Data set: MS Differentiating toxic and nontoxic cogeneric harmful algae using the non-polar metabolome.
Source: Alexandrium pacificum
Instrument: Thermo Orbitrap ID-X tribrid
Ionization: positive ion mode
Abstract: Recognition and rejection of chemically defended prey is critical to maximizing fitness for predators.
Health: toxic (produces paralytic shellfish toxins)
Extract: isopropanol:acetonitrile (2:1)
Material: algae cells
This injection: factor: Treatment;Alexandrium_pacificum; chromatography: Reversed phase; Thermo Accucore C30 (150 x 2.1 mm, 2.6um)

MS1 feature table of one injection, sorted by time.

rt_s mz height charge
219 1078.835 1.0e6 1
219 1106.866 9.8e5 1
219 758.614 9.1e5 1
219 1099.785 3.7e6 1
219 698.499 1.7e6 1
219 604.497 1.5e6 1
219 726.531 9.1e5 1
220 1094.830 2.3e6 1
220 966.682 1.2e6 1
220 1077.803 1.1e6 1
220 698.536 9.9e5 1
220 567.554 9.4e5 -
220 635.467 1.2e6 1
220 1203.844 1.2e6 1
220 1198.889 1.1e6 1
220 623.536 8.3e5 -
220 768.578 7.3e5 -
221 680.525 1.7e6 1
221 636.629 1.6e6 1
221 620.492 1.4e6 1
221 650.608 1.3e6 -
221 724.682 8.1e5 1
221 607.566 7.4e5 -
221 940.687 2.4e6 1
221 657.449 1.6e6 1
221 760.551 1.3e6 -
221 724.645 1.1e6 -
221 591.440 9.5e5 -
221 654.603 8.4e5 1
221 523.472 7.6e5 -
222 624.593 2.7e6 1
222 1222.889 1.3e6 1
222 666.603 1.1e6 -
223 1227.845 1.5e6 1
223 666.640 1.3e6 -
223 722.666 1.2e6 -
223 692.567 1.0e6 1
223 594.582 1.8e6 -
223 694.671 1.4e6 -
223 694.635 1.3e6 -
223 761.555 8.9e5 -
223 659.467 8.5e5 1
223 710.666 8.4e5 1
223 778.729 7.1e5 1
224 1144.699 4.3e6 1
224 493.462 9.4e5 1
224 652.624 2.1e6 1
224 580.566 2.0e6 1
224 812.544 1.5e6 1
224 680.619 1.3e6 1
224 680.655 1.2e6 1
224 595.586 1.1e6 -
224 640.588 1.1e6 -
224 764.713 1.1e6 -
224 538.519 1.0e6 -
224 924.693 1.0e6 1
224 510.488 9.7e5 1
224 750.697 9.0e5 1
224 682.635 8.3e5 -
224 1149.655 7.4e5 1
225 610.577 2.2e6 1
225 800.595 9.2e5 -
225 766.547 8.5e5 -
225 695.674 7.9e5 -
226 1044.668 2.0e6 1
226 554.514 1.6e6 -
226 717.526 1.3e6 -
226 638.608 1.2e6 1
226 799.592 3.5e6 -
226 509.457 9.6e5 1
227 932.631 2.9e6 1
227 858.646 1.3e6 1
227 636.520 9.1e5 1
228 633.449 2.8e6 1
228 656.525 2.3e6 1
228 712.572 1.2e6 1
228 612.470 7.3e5 -
228 611.467 1.1e6 -
229 1070.683 4.4e6 1
229 687.534 9.4e5 -
229 576.462 3.6e6 1
229 670.507 7.7e5 -
230 1609.184 2.0e6 1
230 721.502 8.6e5 -
230 549.488 1.1e6 -
231 794.202 1.6e6 -
231 1622.181 1.4e6 1
231 807.083 1.4e6 -
231 808.098 8.4e5 -
231 795.191 8.4e5 -
231 173.449 2.1e6 -
231 1611.191 1.4e6 -
231 1500.168 1.1e6 1
232 173.448 2.1e6 -
233 764.544 2.5e6 -
233 602.478 2.5e6 -
233 1481.069 2.1e6 1
233 396.420 1.4e6 -
234 744.599 1.9e6 1
234 768.578 3.4e6 -
234 661.483 1.6e6 1
234 726.531 1.5e6 1
234 644.546 1.3e6 -
234 782.594 1.3e6 -
234 690.531 1.2e6 1
234 940.688 9.2e5 1
234 643.472 8.1e5 -
235 762.528 4.0e6 1
235 764.544 1.3e6 -
235 694.635 8.0e5 -
235 624.593 1.9e6 1
235 610.577 1.7e6 -
235 594.582 1.3e6 1
235 333.242 1.1e6 1
235 612.593 9.4e5 -
235 523.472 8.8e5 -
235 726.588 8.6e5 -
235 1343.940 8.1e5 1
235 640.588 7.5e5 1
236 690.509 2.9e6 1
236 588.499 1.5e6 1
236 780.708 7.9e5 -
236 710.666 7.4e5 -
236 768.562 1.2e6 1
237 765.539 1.6e6 1
237 694.671 1.0e6 -
237 682.635 1.0e6 1
237 568.530 8.7e5 -
237 580.566 7.5e5 1
237 666.603 7.4e5 -
237 640.624 7.2e5 1
237 680.619 7.2e5 -
237 982.646 1.9e6 1
237 839.528 1.1e6 1
237 736.682 9.3e5 -
237 766.692 7.6e5 -
237 738.661 7.4e5 -
238 471.404 4.7e6 1
238 952.666 2.4e6 1
238 644.492 1.9e6 1
238 558.509 1.4e6 1
238 383.331 1.1e6 -
238 728.604 7.7e5 -
239 488.431 3.8e6 1
239 493.386 1.6e6 1
240 752.567 2.9e6 1
240 895.844 1.9e6 1
240 498.536 2.0e6 1
240 522.597 1.8e6 1
240 794.578 1.5e6 1
240 936.991 1.4e6 1
241 470.504 4.1e6 1
241 815.724 1.1e6 1
241 882.615 8.6e5 1
241 871.868 8.0e5 1
241 1061.922 7.4e5 1
241 447.429 1.4e6 1
241 632.493 1.4e6 1
241 659.465 1.3e6 1
241 469.484 1.2e6 1
241 682.541 9.0e5 1
241 1007.873 8.3e5 1
242 583.433 2.1e6 1
242 649.519 8.7e5 1
242 561.452 7.7e5 -
242 823.605 4.1e6 1
242 656.583 1.0e6 1
242 808.651 1.0e6 1
242 633.449 9.6e5 1
242 633.507 9.1e5 1
242 575.504 7.6e5 1
243 675.534 2.6e6 1
243 744.563 7.6e5 1
243 666.640 7.6e5 -
243 606.509 7.4e5 -
244 908.631 3.3e6 1
244 658.508 2.3e6 1
244 631.491 1.7e6 -
244 760.557 1.3e6 1
244 636.629 1.1e6 -
244 696.650 8.8e5 -
244 913.586 7.9e5 -
245 538.556 2.6e6 1
245 566.587 1.2e6 1
245 727.620 9.0e5 1
245 664.624 7.6e5 -
245 626.536 4.0e6 -
245 654.567 3.6e6 1
245 817.511 1.9e6 1
245 521.529 1.6e6 1
245 678.676 1.6e6 1
245 696.614 1.5e6 1
245 591.498 1.4e6 1
245 710.629 1.1e6 -
245 840.587 1.0e6 1
245 692.692 9.7e5 1
245 523.472 7.8e5 1
245 752.604 7.5e5 1
245 1194.818 7.4e5 1
246 609.509 2.0e6 1
